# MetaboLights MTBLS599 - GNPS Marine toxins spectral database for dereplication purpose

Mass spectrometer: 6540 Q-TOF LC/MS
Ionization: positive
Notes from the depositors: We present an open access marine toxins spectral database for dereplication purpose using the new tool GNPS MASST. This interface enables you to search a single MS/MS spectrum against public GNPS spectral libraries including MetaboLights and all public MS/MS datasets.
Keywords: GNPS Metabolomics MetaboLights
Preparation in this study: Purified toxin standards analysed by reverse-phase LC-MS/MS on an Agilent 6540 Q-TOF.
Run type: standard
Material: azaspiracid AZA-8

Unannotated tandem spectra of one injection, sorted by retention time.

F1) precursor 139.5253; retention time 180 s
62.9288 999
64.9268 396
77.0383 326
79.0539 191
91.0533 190
67.0542 175
81.0687 158
105.0692 128
89.0589 109
69.0691 100

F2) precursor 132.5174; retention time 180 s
62.9285 999
64.9262 423
77.0381 362
91.0539 211
79.0537 211
67.0533 197
65.0379 167
81.0694 151
84.0797 147
89.0589 136

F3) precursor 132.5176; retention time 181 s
62.9285 999
64.9268 371
77.0377 270
67.0540 228
90.9750 204
91.0536 178
81.0692 165
79.0533 152
93.0691 123
102.0902 112

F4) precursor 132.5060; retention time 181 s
62.9229 999
64.9211 457
77.0312 408
67.0475 277
81.0621 244
91.0456 241
79.0469 236
65.0327 168
89.0513 165
95.0761 152

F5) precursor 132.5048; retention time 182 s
62.9230 999
64.9210 461
77.0312 348
67.0475 232
91.0454 195
81.0617 186
79.0468 182
87.0352 169
89.0508 159
65.0317 151

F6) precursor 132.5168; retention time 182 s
62.9283 999
64.9266 447
77.0379 383
81.0687 243
91.0537 231
67.0538 213
79.0539 211
89.0600 196
71.0485 144
90.9755 128

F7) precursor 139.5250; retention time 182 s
62.9283 999
64.9268 445
77.0384 393
79.0537 283
91.0535 276
67.0536 226
123.0804 156
81.0691 152
102.0908 137
105.0682 136

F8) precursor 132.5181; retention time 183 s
62.9285 999
64.9269 450
77.0385 390
67.0540 237
79.0532 217
81.0693 208
91.0539 191
89.0591 188
71.0487 165
65.0380 133

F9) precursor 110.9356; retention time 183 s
62.9229 999
64.9207 404
77.0311 328
67.0476 303
81.0624 231
91.0449 211
79.0473 188
89.0509 160
71.0427 153
105.0604 134

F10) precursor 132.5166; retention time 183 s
62.9286 999
64.9269 501
77.0379 339
91.0531 326
67.0534 242
79.0538 211
81.0694 203
87.0427 177
71.0481 171
69.0697 155

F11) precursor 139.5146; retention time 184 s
62.9227 999
64.9208 426
77.0311 368
91.0452 263
67.0475 216
89.0506 165
79.0465 163
81.0612 162
105.0596 143
71.0423 136

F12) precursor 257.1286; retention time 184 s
62.9285 999
64.9266 392
77.0381 225
67.0537 192
91.0538 187
81.0690 164
79.0541 156
95.0842 132
73.0273 127
89.0585 124

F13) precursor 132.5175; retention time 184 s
62.9287 999
64.9264 549
77.0381 488
67.0539 275
79.0538 245
91.0538 239
81.0696 212
65.0381 180
87.0437 169
89.0589 146

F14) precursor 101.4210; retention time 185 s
62.9286 999
64.9264 495
77.0377 367
91.0538 255
81.0688 239
67.0537 195
79.0534 158
71.0481 125
65.0377 110
70.0646 104

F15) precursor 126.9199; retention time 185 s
62.9284 999
64.9263 390
77.0385 323
81.0686 197
79.0539 177
91.0539 167
105.0692 160
67.0539 134
123.0803 128
95.0846 123

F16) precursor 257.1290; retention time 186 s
62.9284 999
64.9267 392
77.0381 327
91.0538 209
79.0541 204
67.0540 203
81.0693 156
89.0594 154
90.9759 135
65.0385 118

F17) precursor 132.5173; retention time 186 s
62.9287 999
64.9266 445
77.0381 318
67.0542 209
91.0536 208
79.0540 189
81.0690 163
89.0595 162
90.9757 146
71.0489 133

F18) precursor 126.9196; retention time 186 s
62.9285 999
64.9266 385
77.0377 367
67.0542 283
91.0536 264
81.0687 209
93.0687 204
79.0535 202
102.0903 161
87.0433 151

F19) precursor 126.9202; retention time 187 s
62.9286 999
77.0376 494
64.9263 418
79.0533 202
91.0541 201
67.0541 199
81.0683 163
89.0587 161
65.0375 161
90.9758 139

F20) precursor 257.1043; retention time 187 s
62.9226 999
64.9206 483
77.0310 364
67.0478 265
79.0469 229
81.0626 215
91.0445 214
89.0503 201
71.0420 154
65.0325 141

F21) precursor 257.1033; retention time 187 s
62.9224 999
64.9206 438
77.0309 398
79.0459 222
91.0447 187
67.0466 180
71.0414 138
89.0508 137
65.0310 121
123.0674 118

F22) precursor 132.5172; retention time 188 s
62.9284 999
64.9266 387
77.0379 295
67.0537 260
79.0537 223
89.0589 181
91.0534 175
105.0691 141
81.0697 131
93.0678 130

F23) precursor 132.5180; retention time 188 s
62.9286 999
64.9270 543
77.0383 431
91.0539 337
67.0539 237
79.0535 231
81.0685 214
93.0689 169
71.0484 161
69.0694 160

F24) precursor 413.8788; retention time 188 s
62.9283 999
64.9268 476
77.0379 473
91.0536 297
67.0534 252
79.0534 221
81.0700 193
71.0491 189
89.0591 189
93.0697 153

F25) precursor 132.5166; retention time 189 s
62.9286 999
77.0380 391
64.9265 336
79.0539 218
91.0531 199
67.0541 161
81.0697 156
105.0678 150
87.0436 150
89.0591 150

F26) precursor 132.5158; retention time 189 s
62.9286 999
64.9265 557
77.0382 512
81.0698 273
79.0532 256
91.0534 218
67.0539 216
105.0694 190
89.0587 187
71.0485 182

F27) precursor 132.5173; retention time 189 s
62.9286 999
64.9267 376
77.0381 344
79.0537 247
67.0535 241
91.0532 189
81.0699 162
93.0690 139
71.0495 129
89.0593 129

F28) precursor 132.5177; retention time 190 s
62.9285 999
77.0380 516
64.9266 456
79.0540 255
81.0699 237
91.0537 218
67.0536 175
93.0692 147
65.0382 134
107.0849 124

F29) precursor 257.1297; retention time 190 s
62.9287 999
64.9264 400
77.0372 299
91.0531 293
79.0537 262
67.0533 213
81.0695 212
65.0383 168
73.0278 146
90.9762 135

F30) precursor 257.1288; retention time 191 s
62.9286 999
64.9266 385
77.0379 357
67.0537 250
91.0532 194
79.0540 192
81.0692 184
89.0595 160
65.0381 133
87.0442 118
